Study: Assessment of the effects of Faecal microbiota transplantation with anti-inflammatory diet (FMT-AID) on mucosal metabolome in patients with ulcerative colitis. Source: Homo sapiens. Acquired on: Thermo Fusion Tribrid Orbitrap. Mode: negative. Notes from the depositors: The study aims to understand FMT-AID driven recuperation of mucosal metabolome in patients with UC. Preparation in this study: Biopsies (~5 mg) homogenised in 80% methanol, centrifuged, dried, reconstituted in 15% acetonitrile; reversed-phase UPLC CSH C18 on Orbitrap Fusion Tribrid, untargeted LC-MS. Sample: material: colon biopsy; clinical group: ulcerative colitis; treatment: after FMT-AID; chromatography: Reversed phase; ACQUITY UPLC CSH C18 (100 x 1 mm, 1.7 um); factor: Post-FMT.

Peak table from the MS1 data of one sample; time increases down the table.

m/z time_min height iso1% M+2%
178.949 7.41 2.8e4 - -
436.173 7.41 2.6e4 - -
203.093 7.41 2.2e4 - -
506.190 7.41 1.9e4 - -
194.042 7.41 1.3e4 - -
659.305 7.41 1.0e4 - -
176.952 7.41 1.0e4 - -
181.051 7.41 7.1e3 - -
150.983 7.41 6.8e3 - -
254.067 7.41 6.8e3 - -
91.099 7.41 6.4e3 - -
232.932 7.41 6.1e3 - -
137.035 7.41 6.0e3 - -
659.363 7.44 3.5e4 - -
392.165 7.44 3.2e4 - -
845.887 7.44 2.9e4 - -
445.213 7.44 2.1e4 - -
271.929 7.44 1.2e4 - -
401.063 7.44 1.0e4 - -
299.104 7.44 8.5e3 - -
132.948 7.44 6.6e3 - -
186.114 7.47 7.9e4 - -
172.098 7.47 3.5e4 - -
192.067 7.47 2.9e4 - -
383.230 7.47 1.1e4 - -
199.007 7.47 1.1e4 - -
889.403 7.47 1.1e4 119 -
208.025 7.47 8.1e3 - -
172.061 7.47 7.7e3 - -
181.992 7.47 7.2e3 - -
330.899 7.47 5.7e3 - -
527.215 7.50 4.9e4 - -
211.061 7.50 2.6e4 - -
357.215 7.50 2.1e4 - -
130.059 7.50 1.7e4 - -
85.029 7.50 7.0e3 - -
440.252 7.50 7.0e3 - -
473.226 7.53 6.8e4 - -
209.067 7.53 2.8e4 - -
542.283 7.53 2.0e4 - -
346.115 7.53 1.6e4 - -
275.104 7.53 1.4e4 - -
91.014 7.53 1.1e4 - -
233.043 7.53 1.1e4 - -
206.046 7.53 8.6e3 - -
73.029 7.53 8.5e3 - -
472.278 7.53 7.9e3 - -
576.864 7.53 7.4e3 - -
142.975 7.53 6.9e3 - -
319.096 7.56 4.6e4 21 -
340.224 7.56 4.2e4 - -
300.193 7.56 3.7e4 - -
257.103 7.56 1.3e4 - -
558.293 7.56 1.2e4 - -
145.942 7.56 6.6e3 - -
514.300 7.59 6.4e4 23 -
209.046 7.59 4.3e4 - -
525.236 7.59 4.0e4 38 -
247.119 7.59 3.2e4 - -
182.989 7.59 2.0e4 - -
608.221 7.59 8.8e3 - -
275.114 7.59 8.6e3 - -
203.129 7.59 7.7e3 - -
314.209 7.62 2.7e4 - -
204.067 7.62 2.6e4 - -
513.304 7.62 2.3e4 - -
359.125 7.62 1.7e4 - -
299.924 7.62 9.9e3 - -
151.059 7.62 6.8e3 - -
616.332 7.65 7.8e4 36 -
431.230 7.65 1.3e4 - -
192.993 7.65 9.3e3 - -
283.119 7.68 7.7e4 14 -
206.082 7.68 2.2e4 - -
781.348 7.68 1.9e4 - -
116.931 7.68 1.4e4 - -
227.129 7.68 9.4e3 - -
107.037 7.68 6.3e3 - -
392.183 7.71 2.8e4 - -
113.061 7.71 1.1e4 - -
371.230 7.71 8.7e3 - -
194.016 7.71 8.4e3 - -
246.062 7.71 5.8e3 - -
247.082 7.74 8.9e4 - -
348.193 7.74 7.2e4 - -
91.005 7.74 6.0e4 - -
358.199 7.74 4.5e4 - -
91.013 7.74 4.4e4 - -
157.051 7.74 3.9e4 - -
251.054 7.74 2.9e4 - -
139.076 7.74 2.0e4 - -
338.172 7.74 1.2e4 - -
180.016 7.74 1.1e4 - -
374.209 7.74 8.7e3 - -
116.942 7.74 7.1e3 - -
132.012 7.74 6.8e3 - -
85.029 7.74 5.7e3 - -
144.045 7.77 4.1e4 - -
674.353 7.77 2.8e4 - -
342.240 7.77 2.8e4 - -
710.353 7.77 2.7e4 - -
372.214 7.77 2.0e4 - -
135.045 7.77 1.5e4 - -
391.199 7.77 1.4e4 - -
184.098 7.77 1.0e4 - -
202.961 7.77 8.3e3 - -
195.064 7.80 9.0e4 - -
364.188 7.80 8.2e4 - -
189.077 7.80 2.8e4 - -
263.052 7.80 2.3e4 - -
257.034 7.80 2.0e4 - -
406.199 7.80 1.3e4 - -
345.119 7.80 1.1e4 - -
222.950 7.80 9.3e3 - -
276.128 7.80 8.9e3 - -
344.219 7.80 8.4e3 - -
138.020 7.83 7.4e4 - -
270.096 7.83 2.3e4 - -
623.255 7.83 2.3e4 - -
427.256 7.83 2.1e4 - -
528.711 7.83 1.7e4 - -
730.790 7.83 1.5e4 - -
196.025 7.83 1.4e4 - -
211.055 7.86 2.5e4 - -
157.087 7.86 2.5e4 - -
217.108 7.86 1.9e4 - -
397.246 7.86 1.6e4 - -
228.994 7.86 1.1e4 - -
441.236 7.86 8.6e3 - -
497.335 7.86 7.9e3 - -
109.029 7.86 6.2e3 - -
457.267 7.89 2.4e4 - -
442.267 7.89 2.1e4 - -
182.075 7.89 1.2e4 - -
197.043 7.89 1.1e4 - -
301.130 7.89 9.7e3 - -
334.177 7.89 9.4e3 - -
236.026 7.89 6.8e3 - -
479.264 7.92 3.2e4 - -
503.255 7.92 3.1e4 - -
910.490 7.92 2.4e4 - -
511.275 7.92 2.0e4 - -
506.283 7.92 1.7e4 - -
245.103 7.92 1.5e4 - -
411.261 7.92 1.1e4 - -
181.014 7.92 8.8e3 - -
266.538 7.92 8.7e3 - -
375.878 7.92 7.5e3 - -
488.252 7.92 7.1e3 - -
270.971 7.92 6.8e3 - -
247.065 7.92 5.7e3 - -
323.029 7.92 5.5e3 - -
162.893 7.92 5.0e3 - -
437.277 7.95 3.5e4 - -
782.490 7.95 3.3e4 - -
271.068 7.95 2.7e4 - -
562.289 7.95 2.3e4 - -
470.262 7.95 1.4e4 - -
413.277 7.95 1.2e4 - -
269.212 7.95 7.1e3 - -
142.929 7.95 5.8e3 - -
274.112 7.98 3.8e4 - -
194.906 7.98 2.5e4 - -
263.114 7.98 2.1e4 - -
462.192 7.98 1.6e4 - -
229.108 7.98 1.4e4 - -
454.267 7.98 1.0e4 - -
374.176 7.98 9.8e3 - -
178.957 7.98 9.2e3 - -
273.135 7.98 6.3e3 - -
166.994 7.98 6.2e3 - -
127.076 8.00 6.8e4 - -
239.054 8.00 2.9e4 - -
175.098 8.00 2.0e4 - -
745.295 8.00 1.2e4 - -
313.047 8.00 1.0e4 - -
255.019 8.00 8.6e3 - -
205.035 8.00 7.7e3 - -
200.986 8.00 7.5e3 - -
115.004 8.00 7.4e3 - -
138.980 8.00 6.1e3 - -
104.929 8.00 5.5e3 - -
168.030 8.03 2.6e4 - -
269.103 8.03 2.4e4 - -
424.155 8.03 1.7e4 - -
266.018 8.03 1.5e4 - -
461.241 8.03 1.2e4 - -
365.128 8.03 5.9e3 - -
227.093 8.06 6.2e4 - -
151.040 8.06 3.3e4 - -
204.957 8.06 2.5e4 - -
177.056 8.06 1.5e4 - -
356.256 8.06 1.5e4 - -
259.119 8.06 1.1e4 - -
242.176 8.06 9.5e3 - -
248.072 8.06 9.2e3 - -
192.993 8.06 7.8e3 - -
195.066 8.06 6.2e3 - -
217.108 8.09 4.2e4 - -
163.040 8.09 3.5e4 - -
